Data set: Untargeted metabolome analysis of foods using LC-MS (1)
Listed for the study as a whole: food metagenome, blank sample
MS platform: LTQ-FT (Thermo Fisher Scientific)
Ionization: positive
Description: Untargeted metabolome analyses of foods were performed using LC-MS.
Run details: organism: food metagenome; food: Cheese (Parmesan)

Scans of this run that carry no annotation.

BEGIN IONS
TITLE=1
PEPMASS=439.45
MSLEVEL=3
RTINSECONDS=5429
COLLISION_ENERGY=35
211.1564 100
183.1301 36
151.0902 23
155.0655 13
126.9739 11
136.7769 7
END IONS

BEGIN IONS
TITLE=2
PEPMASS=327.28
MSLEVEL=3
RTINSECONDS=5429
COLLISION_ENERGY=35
154.8844 100
303.5974 45
94.8481 36
99.0689 33
122.1591 20
127.0936 17
183.2360 10
END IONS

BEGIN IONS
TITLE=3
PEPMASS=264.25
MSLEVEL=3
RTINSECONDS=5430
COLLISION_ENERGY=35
246.1945 100
164.1609 8
175.6393 7
108.9971 6
236.2881 5
162.2688 4
165.9988 4
150.1223 4
176.2420 3
120.1455 3
END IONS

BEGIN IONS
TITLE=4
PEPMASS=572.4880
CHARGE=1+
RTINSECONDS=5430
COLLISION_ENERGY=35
439.4012 100
327.2651 67
383.3223 41
411.3602 24
355.3846 21
299.2944 12
554.0800 10
467.4865 5
387.2938 4
313.1711 2
END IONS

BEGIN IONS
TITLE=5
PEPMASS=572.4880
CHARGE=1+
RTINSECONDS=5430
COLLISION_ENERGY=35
439.3986 100
327.2869 77
440.4681 54
383.3809 26
328.2614 25
411.3950 21
299.1879 21
355.3020 16
384.4662 13
412.4206 12
END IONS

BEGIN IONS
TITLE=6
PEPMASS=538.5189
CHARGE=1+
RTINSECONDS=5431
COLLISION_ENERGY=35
520.5113 100
502.5351 3
506.5344 2
490.2921 1
458.5524 1
END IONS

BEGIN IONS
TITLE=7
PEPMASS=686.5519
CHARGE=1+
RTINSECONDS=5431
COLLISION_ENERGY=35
355.3911 100
637.5041 82
566.6007 62
655.4340 60
549.3914 38
381.0400 37
551.3057 36
521.6307 30
565.4084 30
409.3198 24
END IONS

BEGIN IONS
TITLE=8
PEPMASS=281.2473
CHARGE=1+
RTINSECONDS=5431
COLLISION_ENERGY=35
264.1750 100
246.2616 21
240.1400 7
226.1541 6
222.1826 5
198.1655 5
212.1127 4
186.1159 4
184.9174 3
225.1809 2
END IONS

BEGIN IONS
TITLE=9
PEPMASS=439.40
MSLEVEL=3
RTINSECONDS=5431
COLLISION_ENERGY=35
211.1315 100
155.0797 32
183.2375 11
126.8743 10
239.2973 8
193.0685 4
155.9213 3
164.8864 3
END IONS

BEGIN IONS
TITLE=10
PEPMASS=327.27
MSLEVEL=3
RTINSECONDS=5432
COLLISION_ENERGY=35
154.9942 100
137.0878 11
98.7535 9
95.0059 8
95.6916 6
126.6815 2
END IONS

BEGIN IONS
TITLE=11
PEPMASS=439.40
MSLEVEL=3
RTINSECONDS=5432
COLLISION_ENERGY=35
155.0221 100
137.3184 24
211.0211 11
183.1971 9
239.2078 8
123.1716 7
365.1236 6
127.0245 5
193.1519 4
END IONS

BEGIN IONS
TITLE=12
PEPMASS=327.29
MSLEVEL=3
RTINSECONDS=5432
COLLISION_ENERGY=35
155.0083 100
126.8873 14
173.0655 11
98.8174 7
95.2351 6
199.0140 5
END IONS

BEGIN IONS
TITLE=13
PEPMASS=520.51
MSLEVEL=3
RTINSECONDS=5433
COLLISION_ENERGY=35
264.3634 100
502.2791 31
282.4416 17
490.3762 16
502.9330 12
433.3788 7
175.0591 7
252.3347 6
236.6521 5
198.2225 3
END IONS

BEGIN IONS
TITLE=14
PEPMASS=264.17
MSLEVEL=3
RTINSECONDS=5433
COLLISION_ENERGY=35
246.2570 100
189.9509 5
164.1149 3
204.2489 3
194.0950 2
176.1001 2
166.1423 2
152.2290 2
136.1332 2
162.4195 2
END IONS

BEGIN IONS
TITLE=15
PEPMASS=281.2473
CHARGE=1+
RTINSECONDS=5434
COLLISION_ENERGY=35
263.2020 100
245.1508 14
211.1815 8
225.0737 5
197.0399 5
185.0521 4
179.2015 4
221.2404 3
171.0831 3
183.1076 3
END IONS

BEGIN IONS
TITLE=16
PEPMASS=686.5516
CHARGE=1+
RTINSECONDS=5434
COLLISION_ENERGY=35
655.2713 100
566.6582 93
549.4757 79
409.4001 73
537.2175 58
355.3439 55
637.2222 53
551.4401 50
538.6375 41
383.3260 39
END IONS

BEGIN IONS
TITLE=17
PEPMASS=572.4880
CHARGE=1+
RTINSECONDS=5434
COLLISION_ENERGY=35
439.4049 100
327.2624 70
440.4219 40
383.3665 29
411.3401 21
299.3261 18
355.3036 17
328.3657 13
384.4129 11
412.4751 7
END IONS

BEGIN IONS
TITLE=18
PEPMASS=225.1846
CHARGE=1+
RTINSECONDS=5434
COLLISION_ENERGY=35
207.0996 100
189.0499 12
165.0454 3
168.8681 2
155.0840 1
108.9373 1
163.2024 1
110.9239 1
END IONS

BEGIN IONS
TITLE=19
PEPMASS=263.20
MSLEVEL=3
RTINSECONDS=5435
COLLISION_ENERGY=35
245.3169 100
147.0544 5
189.2121 5
149.0952 5
135.1460 4
161.0924 4
163.1589 4
175.0933 3
150.9612 3
165.0889 3
END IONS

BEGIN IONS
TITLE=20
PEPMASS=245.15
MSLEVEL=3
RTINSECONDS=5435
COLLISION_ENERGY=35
175.2039 100
147.0844 46
203.1200 43
189.2093 41
160.9611 35
149.1052 33
162.9030 11
94.9661 10
217.2523 8
109.0401 7
END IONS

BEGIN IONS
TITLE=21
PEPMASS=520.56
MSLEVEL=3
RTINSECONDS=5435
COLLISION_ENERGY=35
264.3209 100
502.4403 37
490.3334 15
352.5226 4
282.3534 4
247.1019 3
489.0582 2
252.3280 2
332.5593 1
473.4520 1
END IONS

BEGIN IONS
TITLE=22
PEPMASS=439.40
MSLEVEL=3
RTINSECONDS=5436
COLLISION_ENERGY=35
154.9385 100
211.0764 60
239.2912 34
212.0681 30
182.8827 19
238.6837 11
137.1845 8
END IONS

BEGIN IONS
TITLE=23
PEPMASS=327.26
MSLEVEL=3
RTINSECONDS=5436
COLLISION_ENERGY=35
155.0473 100
98.7563 34
137.2532 16
229.0174 5
END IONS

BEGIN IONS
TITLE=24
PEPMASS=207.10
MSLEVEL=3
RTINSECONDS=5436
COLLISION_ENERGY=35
189.1832 100
108.9942 6
133.1823 5
118.9568 4
137.0636 3
121.0045 3
149.1891 3
147.0012 2
151.0906 2
112.9906 2
END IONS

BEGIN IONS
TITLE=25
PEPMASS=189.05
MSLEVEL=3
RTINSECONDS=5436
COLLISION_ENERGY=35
146.9594 100
161.1277 40
133.2417 25
121.0826 14
119.0196 14
131.0455 8
132.6236 5
134.9536 5
107.1536 5
95.2349 4
END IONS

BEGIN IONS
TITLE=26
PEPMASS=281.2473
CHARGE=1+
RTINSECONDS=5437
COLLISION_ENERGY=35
263.1529 100
245.2466 22
225.1840 6
185.0582 5
197.0985 5
211.0780 5
183.1583 4
193.0948 4
165.1526 3
152.9099 3
END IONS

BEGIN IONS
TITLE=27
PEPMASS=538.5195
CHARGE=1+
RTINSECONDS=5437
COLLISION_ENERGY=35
520.5018 100
474.7642 2
451.5076 2
521.9761 2
450.3887 2
502.0104 1
497.1078 1
492.8188 1
END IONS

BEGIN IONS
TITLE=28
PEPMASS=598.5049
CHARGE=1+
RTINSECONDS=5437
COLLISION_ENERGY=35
465.3447 100
437.3919 91
409.4230 37
299.3134 37
581.3481 30
327.3116 28
355.3940 27
381.3793 18
411.3807 12
580.4325 12
END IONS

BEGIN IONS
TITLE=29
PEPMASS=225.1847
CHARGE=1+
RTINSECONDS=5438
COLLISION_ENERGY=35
207.1508 100
189.1304 11
165.1170 3
169.1037 1
155.0603 1
END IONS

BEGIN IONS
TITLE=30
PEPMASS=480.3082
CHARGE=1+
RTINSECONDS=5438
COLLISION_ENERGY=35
463.3265 100
339.3413 12
462.4709 11
420.1229 7
409.2931 2
END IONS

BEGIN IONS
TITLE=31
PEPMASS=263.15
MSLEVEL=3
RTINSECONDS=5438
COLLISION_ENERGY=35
245.2064 100
175.2377 5
189.3555 5
133.0320 4
161.1889 4
219.2600 4
108.8302 3
203.3141 3
122.8873 3
164.7366 2
END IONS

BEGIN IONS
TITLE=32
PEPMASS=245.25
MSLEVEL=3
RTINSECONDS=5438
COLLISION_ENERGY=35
189.0548 100
146.9793 66
149.1450 55
161.0724 44
175.1326 37
135.1368 30
203.0543 23
163.0387 20
151.2732 18
133.0504 14
END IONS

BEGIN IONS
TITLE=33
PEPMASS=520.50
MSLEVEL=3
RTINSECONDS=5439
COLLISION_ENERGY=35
264.3604 100
502.4919 37
490.5910 12
461.5007 11
282.2046 6
252.1070 4
280.5573 3
385.7791 2
236.4388 1
END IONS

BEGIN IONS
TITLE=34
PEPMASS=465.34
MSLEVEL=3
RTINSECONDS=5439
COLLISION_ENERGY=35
265.2863 100
201.1663 64
247.4599 55
321.5030 40
END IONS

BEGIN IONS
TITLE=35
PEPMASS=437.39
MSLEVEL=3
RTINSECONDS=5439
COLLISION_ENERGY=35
262.3885 100
210.9673 55
135.0504 49
265.3317 48
247.4386 37
257.3228 37
END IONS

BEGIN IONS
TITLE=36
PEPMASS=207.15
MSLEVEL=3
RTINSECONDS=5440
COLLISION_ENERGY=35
189.0830 100
133.1180 5
163.0795 4
146.9348 4
148.9681 4
161.0982 3
134.9168 1
119.0482 1
135.5538 1
123.0221 1
END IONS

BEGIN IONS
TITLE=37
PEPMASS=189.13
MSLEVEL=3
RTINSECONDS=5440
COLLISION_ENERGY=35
147.0017 100
132.9922 49
161.1747 29
121.0966 23
94.9689 20
119.0811 18
106.9739 15
83.0258 9
56.7096 4
66.9124 2
END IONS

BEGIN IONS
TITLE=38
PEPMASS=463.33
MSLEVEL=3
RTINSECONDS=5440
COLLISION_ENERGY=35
420.2224 100
306.8388 20
445.7462 7
END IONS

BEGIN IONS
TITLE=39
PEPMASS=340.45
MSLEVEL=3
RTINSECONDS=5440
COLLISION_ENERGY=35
322.6210 100
266.4496 60
121.0955 27
247.8765 26
132.1512 18
END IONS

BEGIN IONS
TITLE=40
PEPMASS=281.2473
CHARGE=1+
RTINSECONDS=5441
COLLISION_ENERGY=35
263.2312 100
245.1653 16
197.0571 6
221.1391 5
225.1606 5
211.1137 5
183.0566 5
185.1144 4
153.0457 3
171.1107 3
END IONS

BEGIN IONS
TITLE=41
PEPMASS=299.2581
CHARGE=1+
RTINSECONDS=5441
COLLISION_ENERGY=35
281.1793 100
263.1802 62
245.1424 9
225.0851 9
183.0592 7
156.9445 6
211.0723 6
207.1137 6
139.0627 4
221.1342 3
END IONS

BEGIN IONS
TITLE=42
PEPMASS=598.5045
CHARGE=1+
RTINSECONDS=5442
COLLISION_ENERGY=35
465.3839 100
437.4471 72
355.2982 61
299.2452 57
581.3300 24
327.3576 21
409.3051 20
411.4832 18
580.0543 15
560.4074 12
END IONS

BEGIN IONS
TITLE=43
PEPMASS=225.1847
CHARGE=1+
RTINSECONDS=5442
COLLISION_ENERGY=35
207.1706 100
189.1402 12
164.9898 2
168.9699 2
109.0440 1
END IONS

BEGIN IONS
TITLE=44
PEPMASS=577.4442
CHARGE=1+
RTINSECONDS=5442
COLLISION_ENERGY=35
461.4993 100
439.4097 61
559.3840 46
349.2981 30
560.4479 28
405.3110 27
433.4180 25
320.8898 12
466.2589 11
517.8096 7
END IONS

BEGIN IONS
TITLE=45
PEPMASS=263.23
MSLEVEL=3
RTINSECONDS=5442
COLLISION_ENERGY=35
245.2311 100
189.0640 11
149.1112 6
136.9417 6
163.1995 6
165.1920 6
175.0966 5
135.1165 5
179.2580 4
161.1881 4
END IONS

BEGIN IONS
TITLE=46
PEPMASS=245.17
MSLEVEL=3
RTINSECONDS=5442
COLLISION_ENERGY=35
203.3181 100
119.0049 81
189.3591 60
161.0702 55
217.0420 50
147.0049 46
121.2342 13
163.2592 12
165.0023 11
175.1010 10
END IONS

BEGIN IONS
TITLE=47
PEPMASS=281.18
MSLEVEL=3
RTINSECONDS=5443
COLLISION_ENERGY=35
263.2979 100
245.2478 56
221.2938 17
199.0181 17
239.4138 15
185.0025 12
206.8909 6
104.9258 6
125.0147 6
169.0842 5
END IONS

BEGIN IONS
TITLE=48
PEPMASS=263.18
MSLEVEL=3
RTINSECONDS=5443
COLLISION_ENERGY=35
245.3074 100
165.0157 11
203.1175 9
179.2450 9
135.1528 9
175.0027 8
93.2508 4
191.1565 4
112.7937 3
163.0511 3
END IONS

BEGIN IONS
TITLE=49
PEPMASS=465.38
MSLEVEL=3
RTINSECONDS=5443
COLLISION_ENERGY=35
237.1896 100
154.9567 91
209.9422 83
265.0570 66
391.5418 64
END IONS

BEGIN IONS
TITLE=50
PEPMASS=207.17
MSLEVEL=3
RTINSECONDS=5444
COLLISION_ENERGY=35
189.0974 100
135.1066 5
133.0461 5
160.9280 3
146.9921 3
151.1266 2
106.8316 2
137.0753 2
124.9239 2
111.1684 2
END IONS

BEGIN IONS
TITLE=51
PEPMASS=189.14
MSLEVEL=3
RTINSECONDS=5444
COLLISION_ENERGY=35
147.0570 100
133.0337 90
120.9681 52
123.1205 34
104.8903 30
160.9186 13
119.1042 11
80.6847 8
END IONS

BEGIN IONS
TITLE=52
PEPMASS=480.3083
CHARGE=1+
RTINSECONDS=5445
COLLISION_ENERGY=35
462.2299 100
339.4195 50
419.2082 6
408.8135 2
463.1205 2
308.7869 1
365.8543 1
END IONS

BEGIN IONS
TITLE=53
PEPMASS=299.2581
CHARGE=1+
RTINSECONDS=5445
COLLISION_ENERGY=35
281.2003 100
263.2883 52
245.2423 8
225.0782 7
199.1286 4
98.9027 4
125.0712 3
211.2396 3
127.0030 3
179.0553 3
END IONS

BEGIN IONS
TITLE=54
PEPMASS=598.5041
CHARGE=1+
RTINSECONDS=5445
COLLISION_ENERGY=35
299.2895 100
465.5201 98
437.3152 78
409.4590 53
355.3677 37
581.4119 36
381.4560 33
353.3521 14
580.3614 13
411.2211 9
END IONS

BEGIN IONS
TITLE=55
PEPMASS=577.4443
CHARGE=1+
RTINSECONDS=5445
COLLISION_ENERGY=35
559.4570 100
461.4137 93
560.3227 36
377.4140 33
439.4661 29
383.3800 29
405.4044 26
411.1846 19
349.4209 18
321.2633 15
END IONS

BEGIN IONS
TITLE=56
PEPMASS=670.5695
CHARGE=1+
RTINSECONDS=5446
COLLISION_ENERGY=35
565.6027 100
425.3934 53
652.8942 44
397.3609 32
355.4243 26
383.3870 23
537.5751 21
652.2625 14
653.6204 6
453.3826 5
END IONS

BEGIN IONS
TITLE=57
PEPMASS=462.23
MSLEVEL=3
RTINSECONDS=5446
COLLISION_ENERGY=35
419.1756 100
265.2904 20
444.5139 11
308.4319 10
363.2802 5
154.8658 4
167.5966 3
401.6597 2
339.3202 2
END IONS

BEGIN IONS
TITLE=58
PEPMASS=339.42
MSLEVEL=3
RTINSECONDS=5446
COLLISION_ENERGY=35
265.1920 100
165.0586 35
247.3067 23
123.0473 19
149.1978 13
177.1006 11
167.0476 10
245.3461 9
147.1167 9
321.3380 9
END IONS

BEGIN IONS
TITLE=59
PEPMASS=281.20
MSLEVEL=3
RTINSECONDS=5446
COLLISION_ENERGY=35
263.2280 100
245.2382 24
221.4092 12
160.9663 10
199.2263 7
225.3729 7
243.3185 7
210.2170 6
197.2520 6
182.9949 6
END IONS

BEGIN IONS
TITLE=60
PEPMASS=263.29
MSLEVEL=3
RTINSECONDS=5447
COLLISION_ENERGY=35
245.3134 100
149.2020 14
205.2793 7
165.0758 6
175.1230 5
95.0112 5
203.1113 4
141.0454 4
179.0452 3
221.2467 3
END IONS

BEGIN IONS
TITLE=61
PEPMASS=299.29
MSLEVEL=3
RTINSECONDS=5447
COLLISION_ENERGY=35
99.1472 100
98.4288 65
127.1225 25
END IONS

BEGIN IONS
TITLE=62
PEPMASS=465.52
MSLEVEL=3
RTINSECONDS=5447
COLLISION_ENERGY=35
165.3323 100
145.0753 64
247.1681 56
237.0770 53
163.0081 28
373.3422 28
265.4153 17
209.3557 17
END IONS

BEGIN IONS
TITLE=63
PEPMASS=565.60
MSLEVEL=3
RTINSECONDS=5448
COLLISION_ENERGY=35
253.2602 100
END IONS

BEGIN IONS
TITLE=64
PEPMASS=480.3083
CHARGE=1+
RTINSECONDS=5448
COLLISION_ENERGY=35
462.3067 100
339.3889 49
419.1767 6
308.3820 2
408.7984 1
END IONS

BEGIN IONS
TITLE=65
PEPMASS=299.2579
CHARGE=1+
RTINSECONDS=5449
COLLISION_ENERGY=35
281.2305 100
263.2869 68
245.1534 12
139.0705 9
211.0758 9
189.1336 5
183.1246 4
155.0682 4
199.2474 4
165.1904 4
END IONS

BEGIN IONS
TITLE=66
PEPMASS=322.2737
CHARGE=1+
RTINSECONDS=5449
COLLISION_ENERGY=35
263.1673 100
234.1159 52
247.2832 42
245.1789 36
305.0674 35
224.9290 30
286.8811 22
151.0587 17
281.0764 10
276.2918 10
END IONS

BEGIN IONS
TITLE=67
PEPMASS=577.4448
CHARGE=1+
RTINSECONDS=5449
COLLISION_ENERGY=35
461.3824 100
559.3801 68
349.3245 43
439.5095 39
560.3499 37
405.3672 31
383.3872 17
433.3386 12
321.2810 9
428.5252 9
END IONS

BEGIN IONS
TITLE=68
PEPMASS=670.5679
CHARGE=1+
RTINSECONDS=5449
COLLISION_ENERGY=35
565.5102 100
425.4888 63
652.8893 61
355.3785 32
397.4413 27
537.5185 23
383.3980 15
621.4020 5
525.4637 5
495.1768 4
END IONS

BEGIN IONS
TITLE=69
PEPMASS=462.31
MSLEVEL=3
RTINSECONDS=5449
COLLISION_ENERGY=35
419.1842 100
308.4725 14
265.3047 13
444.6278 11
339.6298 4
189.2099 3
419.8719 3
335.2649 2
416.4890 2
181.1812 2
END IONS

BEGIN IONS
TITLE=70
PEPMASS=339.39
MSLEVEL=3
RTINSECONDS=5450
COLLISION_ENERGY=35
247.3569 100
149.2451 99
109.0869 67
265.5575 67
163.0375 59
135.1048 57
134.3562 56
187.2043 53
195.2939 46
251.1608 36
END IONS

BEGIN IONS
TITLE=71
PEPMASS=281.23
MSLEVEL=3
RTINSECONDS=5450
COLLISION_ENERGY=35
263.2120 100
245.2516 16
185.0216 9
263.8425 5
199.0007 5
224.9759 4
211.1086 4
168.4271 4
239.0540 3
193.2847 3
END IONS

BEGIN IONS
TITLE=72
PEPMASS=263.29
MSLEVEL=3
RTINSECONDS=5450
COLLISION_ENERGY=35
245.3170 100
149.0176 7
165.1385 7
217.2506 5
107.1025 4
177.1781 4
123.1357 4
179.1102 4
175.0484 4
166.9458 3
END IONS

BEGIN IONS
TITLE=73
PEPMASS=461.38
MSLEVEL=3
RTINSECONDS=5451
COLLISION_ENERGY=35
359.2723 100
END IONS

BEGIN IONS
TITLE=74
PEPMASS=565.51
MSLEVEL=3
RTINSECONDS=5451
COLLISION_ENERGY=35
271.3053 100
281.4039 70
253.4746 34
486.6354 11
END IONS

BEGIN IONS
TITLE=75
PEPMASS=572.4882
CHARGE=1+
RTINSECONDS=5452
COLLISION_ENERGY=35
439.3938 100
327.3251 48
383.4240 29
411.4926 20
299.2514 17
355.3685 16
554.3721 9
387.4142 3
553.6255 2
527.7182 1
END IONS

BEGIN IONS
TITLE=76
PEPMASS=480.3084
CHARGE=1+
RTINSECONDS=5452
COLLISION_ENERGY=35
462.2211 100
419.2519 12
408.7208 2
462.8531 1
END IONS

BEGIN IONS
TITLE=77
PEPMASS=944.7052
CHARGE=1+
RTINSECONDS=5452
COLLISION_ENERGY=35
926.5771 100
840.4735 38
883.4484 36
927.4423 30
525.4750 27
291.2312 26
575.5203 24
292.3420 22
280.1905 20
294.0714 17
END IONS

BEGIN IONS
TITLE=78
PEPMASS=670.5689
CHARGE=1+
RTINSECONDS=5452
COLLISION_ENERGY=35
565.5379 100
425.5048 61
355.3820 37
653.1596 30
652.4255 29
537.5995 26
397.4219 15
609.6074 7
634.8185 6
180.8912 6
END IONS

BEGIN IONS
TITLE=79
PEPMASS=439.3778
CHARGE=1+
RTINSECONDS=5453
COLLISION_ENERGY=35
421.3626 100
211.0502 49
284.7628 43
154.8101 43
383.3106 36
164.9582 23
276.8605 14
142.1525 9
281.3044 9
411.1501 8
END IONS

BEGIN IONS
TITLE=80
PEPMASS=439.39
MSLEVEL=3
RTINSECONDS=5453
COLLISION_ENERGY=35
211.1182 100
154.9016 68
239.3433 40
183.0902 33
137.2215 20
144.9792 6
END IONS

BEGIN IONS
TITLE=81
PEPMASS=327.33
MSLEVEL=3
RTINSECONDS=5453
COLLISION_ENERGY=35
154.9762 100
137.0612 26
99.0353 14
97.8218 7
END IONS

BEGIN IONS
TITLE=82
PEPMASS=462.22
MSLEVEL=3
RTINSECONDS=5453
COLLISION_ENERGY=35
419.1595 100
265.1139 11
339.4370 10
154.9120 10
308.6819 5
213.9309 3
END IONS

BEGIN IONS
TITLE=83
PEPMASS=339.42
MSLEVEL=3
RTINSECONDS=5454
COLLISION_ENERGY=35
265.3940 100
321.4270 76
149.2384 68
163.2997 54
121.0706 39
109.1198 36
221.0993 32
247.3098 31
114.8611 26
181.1483 22
END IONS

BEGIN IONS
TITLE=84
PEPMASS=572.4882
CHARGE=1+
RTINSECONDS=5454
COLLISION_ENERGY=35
439.4185 100
327.3436 57
383.4010 37
411.4525 25
355.3303 20
299.2496 15
554.3496 8
553.5357 2
467.3942 1
440.0256 1
END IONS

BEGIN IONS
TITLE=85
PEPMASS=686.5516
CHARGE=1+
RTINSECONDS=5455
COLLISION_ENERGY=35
637.5212 100
355.3528 86
410.9029 75
566.2420 60
549.8493 36
521.3906 28
409.4876 24
669.4093 24
655.3657 23
573.0457 19
END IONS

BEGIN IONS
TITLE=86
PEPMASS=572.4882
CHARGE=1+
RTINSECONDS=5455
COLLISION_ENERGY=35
439.3903 100
440.4113 65
327.2693 54
328.2655 29
384.3535 22
411.4481 15
355.2852 15
299.1309 14
383.3392 13
300.3167 10
END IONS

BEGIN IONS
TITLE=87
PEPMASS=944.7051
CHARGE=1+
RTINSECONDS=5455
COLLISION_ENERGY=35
926.5598 100
854.7079 26
509.5763 20
800.9031 12
927.2147 7
660.8524 6
END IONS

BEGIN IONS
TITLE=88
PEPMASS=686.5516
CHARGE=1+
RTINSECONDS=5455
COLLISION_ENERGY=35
355.3309 100
669.8064 59
637.6166 45
599.6290 42
383.4314 34
538.5416 19
631.4774 18
356.4182 16
409.4382 13
465.4236 12
END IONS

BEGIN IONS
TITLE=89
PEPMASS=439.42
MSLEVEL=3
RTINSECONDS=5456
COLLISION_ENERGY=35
211.0786 100
154.9248 51
210.2455 46
239.3605 39
182.9429 38
137.0545 29
151.1269 12
127.1453 9
238.2678 7
END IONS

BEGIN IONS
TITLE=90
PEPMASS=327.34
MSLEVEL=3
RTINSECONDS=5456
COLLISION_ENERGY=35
154.8971 100
126.8471 58
99.0468 25
137.0257 16
94.9987 13
172.9352 13
283.4221 7
END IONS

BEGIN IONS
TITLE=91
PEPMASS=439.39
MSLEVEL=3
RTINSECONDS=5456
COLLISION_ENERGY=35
381.7754 100
183.1371 55
332.5953 45
155.2683 36
END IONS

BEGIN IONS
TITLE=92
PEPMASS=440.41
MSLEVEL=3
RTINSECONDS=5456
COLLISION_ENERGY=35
184.2535 100
239.1014 81
212.0164 68
128.0419 32
240.2515 23
211.0997 22
END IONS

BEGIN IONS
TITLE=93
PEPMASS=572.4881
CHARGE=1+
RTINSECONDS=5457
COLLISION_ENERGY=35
439.4058 100
327.3284 58
411.4122 19
299.2651 17
355.3658 14
554.2444 8
387.4271 3
467.4711 2
500.0072 1
END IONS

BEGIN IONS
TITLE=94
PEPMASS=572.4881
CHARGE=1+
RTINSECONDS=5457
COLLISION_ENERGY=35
440.4522 100
439.3797 98
327.1967 59
328.2878 33
411.4088 31
383.2110 31
299.2435 25
355.3346 21
356.2441 19
412.3669 11
END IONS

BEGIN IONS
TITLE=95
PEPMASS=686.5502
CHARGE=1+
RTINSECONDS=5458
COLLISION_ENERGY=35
549.6971 100
383.4473 73
521.8616 46
409.2917 44
521.2398 39
355.3711 27
668.6088 23
637.4741 18
356.3622 15
520.1597 15
END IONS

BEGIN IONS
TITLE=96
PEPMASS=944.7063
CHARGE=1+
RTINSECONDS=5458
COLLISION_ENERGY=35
926.5317 100
894.8243 92
562.5318 87
596.4099 67
927.2748 67
620.4238 62
554.6176 56
912.7593 54
602.6119 46
349.3204 44
END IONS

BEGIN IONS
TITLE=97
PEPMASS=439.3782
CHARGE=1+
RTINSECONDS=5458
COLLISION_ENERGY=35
383.2364 100
183.1160 63
211.1441 57
239.1945 51
154.8534 43
421.2924 36
430.4094 29
393.3871 23
384.0760 17
337.2659 12
END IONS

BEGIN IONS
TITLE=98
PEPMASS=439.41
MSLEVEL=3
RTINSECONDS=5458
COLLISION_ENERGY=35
183.1555 100
154.9144 91
211.0599 65
239.0799 22
304.4848 9
151.1666 9
END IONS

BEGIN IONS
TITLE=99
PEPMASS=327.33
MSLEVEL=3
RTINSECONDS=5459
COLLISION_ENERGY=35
98.9336 100
155.1152 85
137.2878 51
94.9958 28
173.1090 12
END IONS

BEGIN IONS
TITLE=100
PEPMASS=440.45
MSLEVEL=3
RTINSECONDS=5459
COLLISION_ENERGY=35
211.2467 100
296.0585 70
222.3082 58
239.6896 38
245.4090 19
128.2994 10
END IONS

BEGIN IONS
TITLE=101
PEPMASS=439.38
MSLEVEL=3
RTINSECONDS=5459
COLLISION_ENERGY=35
155.1277 100
210.9187 71
183.1903 29
137.1675 13
127.2850 10
193.0659 8
239.4729 4
END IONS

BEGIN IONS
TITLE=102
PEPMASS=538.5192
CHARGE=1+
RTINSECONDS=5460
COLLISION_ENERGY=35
520.5078 100
474.9193 11
290.9476 2
430.3821 2
494.1249 1
450.5100 1
433.3433 1
502.5609 1
423.2756 1
452.8448 1
END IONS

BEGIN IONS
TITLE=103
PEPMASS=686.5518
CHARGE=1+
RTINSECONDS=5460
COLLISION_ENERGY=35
566.7357 100
355.2101 85
425.3171 66
383.1443 59
521.6895 56
566.0409 51
409.4830 32
505.7028 31
593.1317 30
395.4407 27
END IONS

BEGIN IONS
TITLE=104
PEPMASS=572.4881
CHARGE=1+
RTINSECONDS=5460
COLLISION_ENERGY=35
439.3615 100
440.4196 73
327.2963 66
328.2665 30
383.3962 24
299.1987 23
411.3330 18
355.2923 17
384.3413 13
412.4076 10
END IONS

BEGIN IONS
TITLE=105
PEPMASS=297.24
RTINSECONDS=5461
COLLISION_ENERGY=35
279.2792 100
261.1859 7
239.1978 4
221.2600 2
197.1197 1
139.0268 1
146.9963 1
237.2218 1
END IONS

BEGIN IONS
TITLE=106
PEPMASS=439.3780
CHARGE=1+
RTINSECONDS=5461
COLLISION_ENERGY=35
155.1116 100
211.1284 68
383.2690 40
183.0341 39
238.9762 34
403.7331 25
137.1557 18
379.0735 16
328.3653 15
335.2636 9
END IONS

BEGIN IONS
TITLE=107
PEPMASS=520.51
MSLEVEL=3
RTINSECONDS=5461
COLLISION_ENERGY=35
264.3342 100
502.4745 60
282.3296 8
252.1850 8
490.1682 7
236.2692 5
490.9722 2
461.3086 2
254.2264 2
END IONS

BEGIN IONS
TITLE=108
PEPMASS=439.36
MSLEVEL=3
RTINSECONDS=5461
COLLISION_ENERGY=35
155.0502 100
210.9806 98
160.6447 74
338.9212 58
406.6469 29
155.9116 29
END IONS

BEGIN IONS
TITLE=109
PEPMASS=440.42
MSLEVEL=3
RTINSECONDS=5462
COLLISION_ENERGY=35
258.1347 100
156.1070 67
182.9440 58
137.0972 43
392.3320 36
222.1881 32
240.1653 21
211.1361 18
212.1707 12
END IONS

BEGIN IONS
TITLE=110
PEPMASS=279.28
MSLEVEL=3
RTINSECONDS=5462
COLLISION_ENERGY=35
261.3189 100
243.1854 53
207.1976 15
169.1201 11
223.2645 9
182.9831 9
177.0859 9
135.1272 8
165.1430 7
216.9650 7
END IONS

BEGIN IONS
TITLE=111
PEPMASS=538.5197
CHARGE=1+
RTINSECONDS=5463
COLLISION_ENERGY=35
520.4554 100
474.8599 15
386.8118 2
521.5162 2
242.9100 2
219.1324 2
475.7060 1
431.4373 1
END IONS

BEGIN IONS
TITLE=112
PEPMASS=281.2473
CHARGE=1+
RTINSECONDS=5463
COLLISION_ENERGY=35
263.2340 100
245.1431 26
224.9909 8
183.0352 7
211.0581 7
197.1763 5
239.2859 4
153.0446 4
185.2060 3
221.2747 3
END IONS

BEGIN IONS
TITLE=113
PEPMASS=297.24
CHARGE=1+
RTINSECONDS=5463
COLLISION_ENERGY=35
279.2552 100
239.1962 3
261.2202 3
237.1711 2
196.9620 1
182.9450 1
255.1829 1
END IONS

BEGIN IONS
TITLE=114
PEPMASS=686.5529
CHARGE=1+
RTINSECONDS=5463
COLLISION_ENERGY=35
599.5722 100
355.1582 93
575.1619 69
549.5691 51
445.4381 44
571.6166 42
550.5161 42
497.0793 41
638.5439 38
654.9912 31
END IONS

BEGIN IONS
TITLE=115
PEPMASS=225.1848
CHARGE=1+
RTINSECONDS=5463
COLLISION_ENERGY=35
207.1105 100
189.1321 14
165.1832 5
129.0146 2
168.8526 2
END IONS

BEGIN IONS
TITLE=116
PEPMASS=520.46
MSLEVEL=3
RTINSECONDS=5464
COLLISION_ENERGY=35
264.3772 100
502.5247 63
490.6562 34
236.3885 16
256.2822 15
461.4501 9
282.5034 8
254.3592 7
323.1217 4
176.5231 3
END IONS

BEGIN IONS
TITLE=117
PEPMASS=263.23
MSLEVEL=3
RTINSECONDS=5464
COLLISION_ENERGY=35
245.2563 100
149.0500 6
175.0774 4
123.0107 4
147.3166 4
203.2910 3
95.0258 3
163.1516 3
121.0392 3
235.2136 3
END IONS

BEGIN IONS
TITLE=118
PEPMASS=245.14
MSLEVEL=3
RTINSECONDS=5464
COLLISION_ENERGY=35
149.1081 100
147.0965 76
189.0666 74
151.1950 50
160.9342 40
203.3391 33
162.9567 21
94.8925 19
217.3451 14
133.0221 12
END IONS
